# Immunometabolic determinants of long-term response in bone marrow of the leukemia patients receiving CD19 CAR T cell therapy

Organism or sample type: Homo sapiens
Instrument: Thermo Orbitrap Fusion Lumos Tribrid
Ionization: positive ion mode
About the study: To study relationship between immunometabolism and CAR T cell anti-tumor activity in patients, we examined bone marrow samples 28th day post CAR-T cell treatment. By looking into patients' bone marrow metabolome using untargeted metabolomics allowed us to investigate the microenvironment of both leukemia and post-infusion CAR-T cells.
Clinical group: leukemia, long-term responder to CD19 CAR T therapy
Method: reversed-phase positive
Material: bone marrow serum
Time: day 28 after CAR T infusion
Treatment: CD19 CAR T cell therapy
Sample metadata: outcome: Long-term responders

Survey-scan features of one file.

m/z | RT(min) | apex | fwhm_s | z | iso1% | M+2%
159.969 | 0.04 | 5.2e6 | 1 | - | - | -
182.985 | 0.04 | 4.7e6 | 7 | 1 | 5 | 58
130.966 | 0.04 | 3.5e6 | 13 | 1 | 2 | -
114.971 | 0.04 | 3.5e6 | 3 | - | - | -
297.083 | 0.04 | 3.0e6 | 1 | 1 | 22 | -
299.062 | 0.04 | 2.6e6 | 1 | 1 | 23 | -
236.939 | 0.04 | 2.4e6 | 6 | - | - | -
139.963 | 0.04 | 1.7e6 | 2 | - | - | -
200.972 | 0.04 | 1.7e6 | 13 | - | - | -
156.966 | 0.04 | 1.6e6 | 13 | - | - | -
116.972 | 0.04 | 1.6e6 | 1 | - | - | -
131.974 | 0.04 | 1.6e6 | 2 | - | - | -
140.951 | 0.04 | 1.5e6 | 1 | - | - | -
140.962 | 0.04 | 1.3e6 | 1 | 1 | 16 | 54
117.960 | 0.04 | 1.3e6 | 1 | - | - | -
176.972 | 0.04 | 1.3e6 | 8 | - | - | -
161.003 | 0.04 | 1.3e6 | 1 | - | - | -
162.002 | 0.04 | 1.3e6 | 2 | - | - | -
163.940 | 0.04 | 1.3e6 | 2 | - | - | -
140.996 | 0.04 | 1.1e6 | 1 | - | - | -
131.930 | 0.04 | 1.1e6 | 3 | - | - | -
223.989 | 0.04 | 1.1e6 | 4 | - | - | -
161.970 | 0.04 | 1.1e6 | 1 | - | - | -
135.945 | 0.04 | 1.1e6 | 3 | - | - | -
182.962 | 0.04 | 1.0e6 | 5 | - | - | -
100.510 | 0.04 | 9.6e5 | 1 | - | - | -
148.977 | 0.04 | 8.7e5 | 26 | - | - | -
241.884 | 0.04 | 8.7e5 | 1 | - | - | -
112.967 | 0.04 | 8.6e5 | 1 | - | - | -
163.998 | 0.04 | 7.9e5 | 2 | - | - | -
213.923 | 0.04 | 7.8e5 | 1 | - | - | -
167.977 | 0.05 | 6.4e6 | 46 | 1 | 3 | 10
158.003 | 0.05 | 4.4e6 | 43 | - | - | -
138.986 | 0.05 | 3.2e6 | 30 | - | - | -
268.246 | 0.05 | 3.1e6 | 24 | 1 | 18 | 3
137.987 | 0.05 | 2.8e6 | 2 | 1 | 3 | 75
217.960 | 0.05 | 1.4e6 | 46 | - | - | -
126.972 | 0.05 | 1.4e6 | 3 | - | - | -
295.897 | 0.05 | 1.3e6 | 4 | 1 | 8 | 11
149.967 | 0.05 | 1.3e6 | 27 | - | - | -
